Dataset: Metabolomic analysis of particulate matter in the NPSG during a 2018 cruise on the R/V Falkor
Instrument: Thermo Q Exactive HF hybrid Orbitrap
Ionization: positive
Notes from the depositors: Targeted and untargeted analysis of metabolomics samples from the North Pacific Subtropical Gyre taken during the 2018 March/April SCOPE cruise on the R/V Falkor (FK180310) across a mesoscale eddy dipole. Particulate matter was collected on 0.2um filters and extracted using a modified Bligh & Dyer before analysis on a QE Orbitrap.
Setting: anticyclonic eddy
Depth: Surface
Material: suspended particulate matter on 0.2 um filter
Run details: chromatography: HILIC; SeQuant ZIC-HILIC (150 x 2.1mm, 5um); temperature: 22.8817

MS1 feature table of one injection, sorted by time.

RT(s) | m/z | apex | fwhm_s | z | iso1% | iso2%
115 | 331.175 | 5.5e4 | 6 | - | - | -
116 | 302.196 | 2.6e5 | 263 | - | - | -
116 | 192.160 | 1.6e5 | 7 | - | - | -
116 | 228.159 | 1.3e5 | 63 | - | - | -
116 | 358.260 | 8.8e4 | 9 | - | - | -
116 | 281.138 | 6.5e4 | 39 | - | - | -
116 | 97.040 | 6.1e4 | 6 | - | - | -
116 | 182.154 | 5.7e4 | 5 | - | - | -
117 | 188.958 | 2.5e5 | 7 | - | - | -
117 | 190.957 | 2.4e5 | 7 | - | - | -
117 | 397.912 | 1.3e5 | 8 | - | - | -
117 | 399.911 | 1.2e5 | 5 | - | - | -
119 | 213.148 | 1.7e5 | 466 | - | - | -
119 | 316.175 | 1.3e5 | 425 | - | - | -
119 | 222.149 | 6.7e4 | 17 | - | - | -
120 | 160.133 | 2.3e5 | 5 | - | - | -
120 | 117.102 | 2.1e5 | 6 | - | - | -
120 | 218.139 | 1.9e5 | 34 | - | - | -
120 | 151.112 | 1.8e5 | 481 | - | - | -
120 | 344.207 | 1.2e5 | 263 | - | - | -
120 | 192.102 | 1.1e5 | 445 | - | - | -
120 | 271.116 | 1.0e5 | 233 | - | - | -
120 | 258.170 | 1.0e5 | 323 | - | - | -
120 | 287.148 | 1.0e5 | 423 | - | - | -
120 | 267.121 | 7.5e4 | 216 | - | - | -
120 | 143.107 | 7.4e4 | 22 | - | - | -
120 | 259.154 | 7.4e4 | 15 | - | - | -
120 | 243.159 | 7.0e4 | 76 | - | - | -
120 | 139.086 | 6.7e4 | 21 | - | - | -
120 | 256.154 | 6.6e4 | 59 | - | - | -
120 | 137.107 | 6.5e4 | 5 | - | - | -
120 | 122.071 | 6.1e4 | 17 | - | - | -
120 | 127.112 | 5.7e4 | 5 | - | - | -
121 | 246.170 | 2.9e5 | 390 | - | - | -
121 | 244.154 | 2.0e5 | 447 | - | - | -
121 | 354.212 | 1.0e5 | 122 | - | - | -
121 | 275.149 | 6.9e4 | 123 | - | - | -
122 | 209.117 | 1.9e5 | 478 | - | - | -
122 | 214.144 | 1.3e5 | 223 | - | - | -
122 | 225.123 | 1.1e5 | 23 | - | - | -
122 | 199.133 | 1.0e5 | 447 | - | - | -
122 | 216.123 | 7.6e4 | 175 | - | - | -
122 | 207.102 | 7.3e4 | 47 | - | - | -
122 | 159.117 | 7.1e4 | 81 | - | - | -
122 | 297.132 | 6.9e4 | 63 | - | - | -
123 | 227.175 | 2.9e5 | 5 | - | - | -
123 | 210.160 | 2.7e5 | 6 | - | - | -
123 | 216.160 | 2.7e5 | 5 | - | - | -
123 | 181.086 | 1.8e5 | 473 | - | - | -
123 | 187.144 | 1.8e5 | 7 | - | - | -
123 | 201.112 | 1.7e5 | 313 | - | - | -
123 | 286.128 | 1.5e5 | 5 | - | - | -
123 | 242.139 | 1.3e5 | 442 | - | - | -
123 | 272.149 | 1.1e5 | 138 | - | - | -
123 | 261.133 | 1.0e5 | 41 | - | - | -
123 | 273.133 | 1.0e5 | 132 | - | - | -
123 | 126.091 | 7.7e4 | 50 | - | - | -
123 | 318.155 | 7.2e4 | 9 | - | - | -
123 | 83.050 | 7.1e4 | 97 | - | - | -
123 | 128.107 | 6.9e4 | 11 | - | - | -
123 | 142.086 | 6.8e4 | 43 | - | - | -
123 | 98.097 | 6.5e4 | 43 | - | - | -
124 | 280.175 | 2.7e5 | 6 | - | - | -
124 | 151.087 | 2.0e5 | 478 | - | - | -
124 | 260.149 | 1.9e5 | 444 | - | - | -
124 | 187.097 | 1.6e5 | 49 | - | - | -
124 | 264.144 | 1.5e5 | 20 | - | - | -
124 | 152.107 | 1.5e5 | 445 | - | - | -
124 | 228.123 | 1.4e5 | 470 | - | - | -
124 | 215.092 | 1.4e5 | 6 | - | - | -
124 | 210.113 | 1.4e5 | 132 | - | - | -
124 | 178.086 | 1.3e5 | 5 | - | - | -
124 | 246.134 | 1.0e5 | 58 | - | - | -
124 | 143.070 | 6.8e4 | 5 | - | - | -
124 | 259.118 | 5.9e4 | 10 | - | - | -
125 | 153.055 | 2.9e5 | 7 | - | - | -
125 | 185.081 | 2.1e5 | 15 | - | - | -
125 | 199.097 | 1.9e5 | 465 | - | - | -
125 | 222.053 | 1.9e5 | 5 | - | - | -
125 | 169.133 | 1.7e5 | 133 | - | - | -
125 | 226.108 | 1.3e5 | 10 | - | - | -
125 | 172.097 | 1.1e5 | 410 | - | - | -
125 | 184.133 | 1.0e5 | 19 | - | - | -
125 | 140.021 | 9.4e4 | 27 | - | - | -
125 | 294.155 | 6.1e4 | 12 | - | - | -
125 | 125.071 | 2.7e5 | 487 | - | - | -
125 | 212.128 | 2.5e5 | 137 | - | - | -
125 | 247.167 | 1.3e5 | 8 | - | - | -
125 | 60.064 | 8.4e4 | 187 | - | - | -
125 | 232.118 | 7.3e4 | 10 | - | - | -
126 | 466.265 | 5.7e4 | 10 | - | - | -
128 | 110.072 | 2.2e5 | 505 | - | - | -
128 | 154.086 | 1.8e5 | 493 | - | - | -
128 | 163.033 | 1.1e5 | 431 | - | - | -
128 | 106.065 | 1.0e5 | 64 | - | - | -
128 | 165.062 | 8.2e4 | 25 | - | - | -
128 | 324.077 | 7.1e4 | 39 | - | - | -
129 | 89.060 | 1.8e5 | 24 | - | - | -
129 | 250.129 | 9.1e4 | 40 | - | - | -
129 | 182.032 | 8.2e4 | 34 | - | - | -
129 | 84.081 | 6.8e4 | 11 | - | - | -
130 | 171.065 | 1.2e5 | 35 | - | - | -
130 | 133.086 | 7.2e4 | 16 | - | - | -
130 | 248.186 | 6.1e4 | 5 | - | - | -
130 | 343.174 | 6.0e4 | 9 | - | - | -
130 | 119.069 | 5.8e4 | 9 | - | - | -
131 | 137.984 | 8.2e4 | 93 | - | - | -
132 | 169.069 | 6.9e4 | 27 | - | - | -
132 | 313.000 | 6.2e4 | 9 | - | - | -
133 | 128.107 | 5.6e4 | 9 | - | - | -
135 | 156.102 | 2.3e5 | 41 | - | - | -
135 | 225.207 | 1.3e5 | 126 | - | - | -
135 | 399.911 | 1.2e5 | 11 | - | - | -
135 | 214.107 | 7.4e4 | 28 | - | - | -
136 | 284.149 | 2.1e5 | 29 | - | - | -
136 | 110.060 | 1.4e5 | 489 | - | - | -
136 | 225.021 | 8.2e4 | 17 | - | - | -
136 | 285.030 | 8.1e4 | 94 | - | - | -
136 | 147.092 | 8.0e4 | 26 | - | - | -
136 | 184.097 | 7.5e4 | 24 | - | - | -
136 | 166.071 | 6.8e4 | 18 | - | - | -
137 | 226.084 | 1.1e5 | 9 | - | - | -
137 | 183.028 | 1.0e5 | 33 | - | - | -
137 | 182.077 | 9.6e4 | 207 | - | - | -
137 | 194.085 | 9.0e4 | 61 | - | - | -
137 | 199.041 | 8.3e4 | 23 | - | - | -
137 | 165.051 | 8.2e4 | 7 | - | - | -
137 | 223.094 | 7.9e4 | 35 | - | - | -
137 | 203.184 | 6.0e4 | 11 | - | - | -
138 | 231.123 | 1.1e5 | 93 | - | - | -
138 | 147.080 | 9.9e4 | 65 | - | - | -
138 | 160.097 | 7.3e4 | 45 | - | - | -
138 | 124.004 | 6.2e4 | 11 | - | - | -
138 | 450.306 | 5.9e4 | 8 | - | - | -
138 | 295.190 | 5.2e4 | 8 | - | - | -
139 | 164.107 | 1.1e5 | 59 | - | - | -
139 | 73.532 | 7.9e4 | 20 | - | - | -
139 | 113.071 | 6.1e4 | 34 | - | - | -
139 | 418.280 | 5.9e4 | 14 | - | - | -
140 | 131.118 | 1.8e5 | 435 | - | - | -
140 | 138.055 | 8.2e4 | 45 | - | - | -
140 | 179.143 | 6.9e4 | 37 | - | - | -
140 | 298.097 | 6.5e4 | 8 | - | - | -
140 | 143.067 | 6.4e4 | 20 | - | - | -
140 | 373.093 | 6.2e4 | 9 | - | - | -
141 | 357.098 | 2.3e5 | 420 | - | - | -
141 | 462.270 | 7.3e4 | 36 | - | - | -
141 | 346.259 | 5.9e4 | 12 | - | - | -
141 | 89.108 | 4.9e4 | 13 | - | - | -
142 | 89.071 | 1.2e5 | 32 | - | - | -
144 | 135.097 | 6.8e4 | 13 | - | - | -
145 | 119.090 | 5.9e4 | 34 | - | - | -
145 | 314.184 | 9.0e4 | 30 | - | - | -
145 | 216.159 | 5.3e4 | 5 | - | - | -
147 | 82.066 | 5.4e4 | 13 | - | - | -
149 | 184.105 | 6.5e4 | 7 | - | - | -
150 | 167.143 | 6.2e4 | 52 | - | - | -
150 | 297.132 | 5.4e4 | 9 | - | - | -
150 | 243.207 | 5.2e4 | 20 | - | - | -
150 | 71.050 | 4.8e4 | 7 | - | - | -
151 | 116.118 | 1.2e5 | 85 | - | - | -
151 | 203.184 | 5.4e4 | 10 | - | - | -
152 | 416.264 | 5.2e4 | 8 | - | - | -
152 | 122.071 | 5.0e4 | 13 | - | - | -
153 | 151.092 | 8.1e4 | 18 | - | - | -
153 | 383.400 | 6.8e4 | 36 | - | - | -
153 | 229.107 | 6.7e4 | 10 | - | - | -
153 | 112.051 | 6.5e4 | 29 | - | - | -
153 | 167.093 | 6.3e4 | 17 | - | - | -
153 | 256.155 | 5.5e4 | 6 | - | - | -
153 | 259.118 | 5.4e4 | 10 | - | - | -
154 | 280.263 | 7.1e4 | 37 | - | - | -
154 | 184.097 | 5.0e4 | 5 | - | - | -
154 | 173.117 | 4.6e4 | 5 | - | - | -
155 | 97.040 | 2.2e5 | 24 | - | - | -
155 | 96.045 | 1.6e5 | 25 | - | - | -
155 | 185.154 | 7.2e4 | 34 | - | - | -
155 | 166.071 | 5.6e4 | 12 | - | - | -
156 | 168.096 | 1.2e5 | 18 | - | - | -
158 | 98.097 | 6.4e4 | 19 | - | - | -
159 | 95.061 | 1.6e5 | 500 | - | - | -
159 | 454.265 | 6.6e4 | 30 | - | - | -
159 | 411.989 | 6.6e4 | 21 | - | - | -
159 | 167.118 | 5.6e4 | 15 | - | - | -
159 | 189.132 | 5.5e4 | 5 | - | - | -
160 | 294.155 | 7.0e4 | 18 | - | - | -
160 | 181.133 | 5.3e4 | 11 | - | - | -
161 | 294.952 | 7.6e4 | 160 | - | - | -
162 | 234.064 | 7.7e4 | 11 | - | - | -
163 | 148.097 | 8.9e4 | 25 | - | - | -
163 | 131.075 | 8.1e4 | 15 | - | - | -
163 | 369.189 | 5.4e4 | 6 | - | - | -
165 | 276.217 | 6.7e4 | 26 | - | - | -
165 | 450.307 | 6.6e4 | 44 | - | - | -
166 | 142.123 | 2.7e5 | 44 | - | - | -
166 | 354.212 | 7.8e4 | 177 | - | - | -
166 | 311.147 | 7.6e4 | 95 | - | - | -
166 | 418.280 | 7.2e4 | 23 | - | - | -
166 | 184.105 | 6.7e4 | 13 | - | - | -
166 | 151.148 | 6.4e4 | 17 | - | - | -
166 | 420.223 | 5.9e4 | 13 | - | - | -
166 | 117.103 | 5.5e4 | 21 | - | - | -
166 | 107.086 | 2.3e5 | 475 | - | - | -
166 | 331.175 | 7.2e4 | 30 | - | - | -
166 | 103.051 | 5.8e4 | 6 | - | - | -
166 | 411.989 | 5.8e4 | 7 | - | - | -
166 | 385.184 | 5.8e4 | 9 | - | - | -
166 | 71.050 | 5.1e4 | 8 | - | - | -
167 | 233.186 | 2.0e5 | 35 | - | - | -
167 | 462.306 | 6.2e4 | 22 | - | - | -
167 | 359.206 | 5.3e4 | 10 | - | - | -
170 | 248.186 | 6.0e4 | 32 | - | - | -
171 | 105.045 | 5.7e4 | 13 | - | - | -
171 | 235.132 | 5.4e4 | 7 | - | - | -
172 | 125.096 | 2.8e5 | 485 | - | - | -
172 | 221.117 | 6.7e4 | 52 | - | - | -
173 | 111.039 | 8.8e4 | 24 | - | - | -
173 | 454.265 | 7.2e4 | 22 | - | - | -
173 | 207.102 | 6.4e4 | 19 | - | - | -
173 | 237.112 | 6.3e4 | 15 | - | - | -
173 | 166.071 | 5.4e4 | 16 | - | - | -
174 | 154.123 | 1.1e5 | 436 | - | - | -
174 | 240.123 | 8.2e4 | 358 | - | - | -
174 | 179.143 | 6.9e4 | 42 | - | - | -
174 | 259.118 | 6.7e4 | 15 | - | - | -
174 | 426.270 | 6.6e4 | 22 | - | - | -
174 | 347.226 | 6.2e4 | 21 | - | - | -
174 | 139.086 | 5.9e4 | 35 | - | - | -
174 | 399.200 | 5.6e4 | 9 | - | - | -
174 | 387.200 | 5.4e4 | 5 | - | - | -
175 | 120.056 | 6.8e4 | 7 | - | - | -
176 | 83.050 | 6.9e4 | 28 | - | - | -
176 | 325.163 | 6.4e4 | 49 | - | - | -
176 | 324.077 | 5.8e4 | 9 | - | - | -
176 | 214.107 | 4.9e4 | 6 | - | - | -
176 | 124.112 | 1.8e5 | 42 | - | - | -
176 | 360.201 | 1.4e5 | 398 | - | - | -
176 | 253.106 | 9.9e4 | 31 | - | - | -
176 | 165.062 | 7.6e4 | 51 | - | - | -
176 | 299.185 | 7.1e4 | 35 | - | - | -
176 | 466.265 | 6.7e4 | 24 | - | - | -
176 | 462.306 | 5.7e4 | 12 | - | - | -
177 | 197.117 | 2.4e5 | 480 | - | - | -
177 | 237.911 | 1.4e5 | 20 | - | - | -
177 | 153.102 | 9.3e4 | 93 | - | - | -
177 | 122.071 | 8.9e4 | 15 | - | - | -
177 | 225.148 | 8.8e4 | 472 | - | - | -
177 | 222.149 | 8.0e4 | 50 | - | - | -
177 | 87.056 | 7.3e4 | 6 | - | - | -
177 | 243.159 | 7.3e4 | 49 | - | - | -
177 | 383.399 | 6.9e4 | 28 | - | - | -
177 | 452.249 | 6.3e4 | 22 | - | - | -
177 | 243.207 | 6.2e4 | 13 | - | - | -
177 | 281.174 | 5.7e4 | 6 | - | - | -
178 | 270.133 | 1.7e5 | 36 | - | - | -
178 | 160.097 | 6.6e4 | 20 | - | - | -
178 | 416.264 | 6.1e4 | 7 | - | - | -
178 | 205.122 | 5.6e4 | 6 | - | - | -
179 | 103.956 | 8.9e4 | 74 | - | - | -
179 | 357.967 | 8.8e4 | 65 | - | - | -
180 | 398.994 | 1.3e5 | 61 | - | - | -
180 | 411.989 | 8.3e4 | 15 | - | - | -
180 | 400.992 | 6.4e4 | 7 | - | - | -
180 | 276.217 | 6.3e4 | 24 | - | - | -
180 | 339.921 | 6.2e4 | 12 | - | - | -
180 | 259.154 | 5.0e4 | 6 | - | - | -
181 | 147.984 | 9.2e4 | 71 | - | - | -
181 | 167.118 | 7.2e4 | 19 | - | - | -
181 | 183.028 | 5.8e4 | 5 | - | - | -
181 | 84.081 | 5.6e4 | 10 | - | - | -
181 | 256.155 | 5.5e4 | 9 | - | - | -
182 | 159.117 | 7.4e4 | 62 | - | - | -
182 | 140.053 | 6.6e4 | 9 | - | - | -
183 | 354.940 | 5.8e4 | 10 | - | - | -
184 | 452.286 | 5.4e4 | 7 | - | - | -
186 | 93.045 | 1.8e5 | 21 | - | - | -
186 | 98.060 | 1.0e5 | 495 | - | - | -
187 | 295.190 | 7.6e4 | 33 | - | - | -
188 | 172.087 | 2.4e5 | 15 | - | - | -
188 | 154.077 | 1.8e5 | 15 | - | - | -
188 | 235.133 | 5.3e4 | 8 | - | - | -
189 | 297.132 | 5.9e4 | 11 | - | - | -
189 | 393.232 | 5.8e4 | 8 | - | - | -
189 | 295.153 | 5.6e4 | 10 | - | - | -
190 | 106.065 | 8.1e4 | 57 | - | - | -
190 | 113.071 | 7.6e4 | 35 | - | - | -
191 | 103.051 | 7.7e4 | 30 | - | - | -
191 | 294.154 | 7.0e4 | 13 | - | - | -
191 | 182.031 | 6.0e4 | 15 | - | - | -
192 | 125.079 | 9.6e4 | 17 | - | - | -
192 | 222.149 | 6.7e4 | 12 | - | - | -
193 | 116.071 | 1.9e5 | 25 | - | - | -
193 | 172.091 | 1.3e5 | 15 | - | - | -
193 | 385.184 | 5.5e4 | 5 | - | - | -
193 | 170.100 | 5.1e4 | 5 | - | - | -
194 | 462.306 | 6.5e4 | 9 | - | - | -
194 | 324.077 | 6.5e4 | 11 | - | - | -
194 | 259.118 | 6.1e4 | 13 | - | - | -
194 | 151.148 | 6.1e4 | 14 | - | - | -
196 | 154.080 | 1.2e5 | 18 | - | - | -
196 | 127.033 | 7.3e4 | 14 | - | - | -
196 | 359.206 | 6.5e4 | 9 | - | - | -
196 | 362.181 | 5.5e4 | 11 | - | - | -
199 | 112.051 | 1.3e5 | 26 | - | - | -
199 | 185.154 | 6.8e4 | 56 | - | - | -
199 | 183.028 | 6.2e4 | 20 | - | - | -
199 | 338.181 | 5.2e4 | 8 | - | - | -
200 | 283.115 | 8.4e4 | 91 | - | - | -
200 | 194.067 | 7.7e4 | 7 | - | - | -
200 | 194.085 | 6.7e4 | 58 | - | - | -
200 | 325.163 | 6.4e4 | 27 | - | - | -
200 | 346.259 | 6.4e4 | 15 | - | - | -
201 | 454.265 | 6.4e4 | 7 | - | - | -
202 | 297.131 | 6.2e4 | 20 | - | - | -
204 | 462.270 | 8.5e4 | 82 | - | - | -
204 | 450.306 | 6.6e4 | 11 | - | - | -
204 | 182.031 | 6.6e4 | 6 | - | - | -
204 | 385.184 | 5.0e4 | 8 | - | - | -
205 | 418.280 | 7.7e4 | 159 | - | - | -
205 | 494.296 | 7.4e4 | 29 | - | - | -
205 | 416.264 | 5.9e4 | 17 | - | - | -
205 | 393.232 | 4.9e4 | 11 | - | - | -
206 | 181.170 | 2.2e5 | 491 | - | - | -
207 | 379.215 | 5.6e4 | 10 | - | - | -
208 | 209.102 | 6.0e4 | 11 | - | - | -
209 | 452.249 | 6.4e4 | 6 | - | - | -
209 | 248.186 | 5.3e4 | 9 | - | - | -
210 | 181.127 | 2.5e5 | 22 | - | - | -
210 | 153.127 | 8.3e4 | 240 | - | - | -
210 | 563.143 | 7.7e4 | 11 | - | - | -
210 | 331.175 | 7.2e4 | 37 | - | - | -
210 | 110.097 | 7.2e4 | 14 | - | - | -
210 | 518.085 | 7.2e4 | 9 | - | - | -
210 | 357.191 | 7.1e4 | 90 | - | - | -
210 | 237.112 | 7.0e4 | 45 | - | - | -
210 | 315.300 | 6.4e4 | 31 | - | - | -
210 | 523.070 | 6.3e4 | 11 | - | - | -
210 | 324.077 | 6.2e4 | 14 | - | - | -
210 | 338.180 | 5.5e4 | 7 | - | - | -
211 | 164.101 | 9.1e4 | 21 | - | - | -
211 | 492.281 | 5.3e4 | 8 | - | - | -
212 | 128.107 | 9.2e4 | 47 | - | - | -
212 | 454.265 | 7.6e4 | 22 | - | - | -
213 | 269.101 | 9.1e4 | 16 | - | - | -
213 | 161.133 | 5.4e4 | 6 | - | - | -
213 | 137.107 | 5.0e4 | 7 | - | - | -
216 | 272.092 | 2.1e5 | 20 | - | - | -
216 | 284.197 | 8.3e4 | 137 | - | - | -
216 | 359.206 | 5.8e4 | 11 | - | - | -
216 | 343.211 | 5.5e4 | 16 | - | - | -
216 | 140.079 | 5.2e4 | 5 | - | - | -
216 | 568.128 | 7.8e4 | 12 | - | - | -
216 | 446.275 | 7.4e4 | 111 | - | - | -
216 | 97.040 | 6.8e4 | 36 | - | - | -
216 | 420.223 | 6.0e4 | 10 | - | - | -
217 | 89.071 | 1.4e5 | 14 | - | - | -
217 | 198.113 | 7.9e4 | 214 | - | - | -
217 | 119.090 | 7.3e4 | 20 | - | - | -
217 | 99.092 | 7.1e4 | 8 | - | - | -
217 | 84.081 | 6.2e4 | 16 | - | - | -
217 | 113.071 | 6.1e4 | 5 | - | - | -
217 | 462.306 | 5.8e4 | 9 | - | - | -
217 | 184.097 | 5.6e4 | 12 | - | - | -
218 | 207.138 | 8.6e4 | 112 | - | - | -
218 | 143.154 | 7.9e4 | 11 | - | - | -
218 | 243.207 | 6.8e4 | 17 | - | - | -
218 | 466.265 | 6.7e4 | 19 | - | - | -
218 | 182.032 | 6.6e4 | 33 | - | - | -
218 | 383.399 | 6.3e4 | 29 | - | - | -
218 | 173.117 | 6.1e4 | 6 | - | - | -
218 | 205.122 | 5.8e4 | 8 | - | - | -
220 | 259.118 | 6.3e4 | 24 | - | - | -
221 | 228.131 | 6.5e4 | 21 | - | - | -
222 | 466.301 | 9.3e4 | 130 | - | - | -
222 | 139.086 | 6.9e4 | 28 | - | - | -
222 | 329.196 | 6.6e4 | 89 | - | - | -
222 | 256.155 | 5.9e4 | 16 | - | - | -
223 | 213.112 | 1.8e5 | 395 | - | - | -
223 | 476.285 | 8.7e4 | 278 | - | - | -
223 | 111.039 | 7.2e4 | 13 | - | - | -
223 | 184.105 | 6.9e4 | 57 | - | - | -
223 | 119.069 | 6.3e4 | 15 | - | - | -
223 | 137.984 | 6.2e4 | 10 | - | - | -
223 | 416.264 | 6.1e4 | 13 | - | - | -
223 | 330.264 | 5.2e4 | 5 | - | - | -
224 | 115.087 | 1.4e5 | 15 | - | - | -
224 | 151.075 | 1.2e5 | 471 | - | - | -
224 | 297.169 | 1.0e5 | 445 | - | - | -
224 | 161.096 | 9.4e4 | 473 | - | - | -
224 | 230.175 | 7.3e4 | 24 | - | - | -
224 | 295.190 | 7.1e4 | 45 | - | - | -
224 | 297.131 | 7.0e4 | 5 | - | - | -
224 | 450.306 | 6.9e4 | 15 | - | - | -
225 | 398.994 | 1.2e5 | 161 | - | - | -
225 | 343.174 | 9.8e4 | 228 | - | - | -
225 | 126.091 | 6.7e4 | 28 | - | - | -
225 | 147.092 | 5.8e4 | 15 | - | - | -
226 | 143.070 | 6.2e4 | 48 | - | - | -
226 | 172.133 | 6.1e4 | 11 | - | - | -
226 | 239.164 | 1.1e5 | 359 | - | - | -
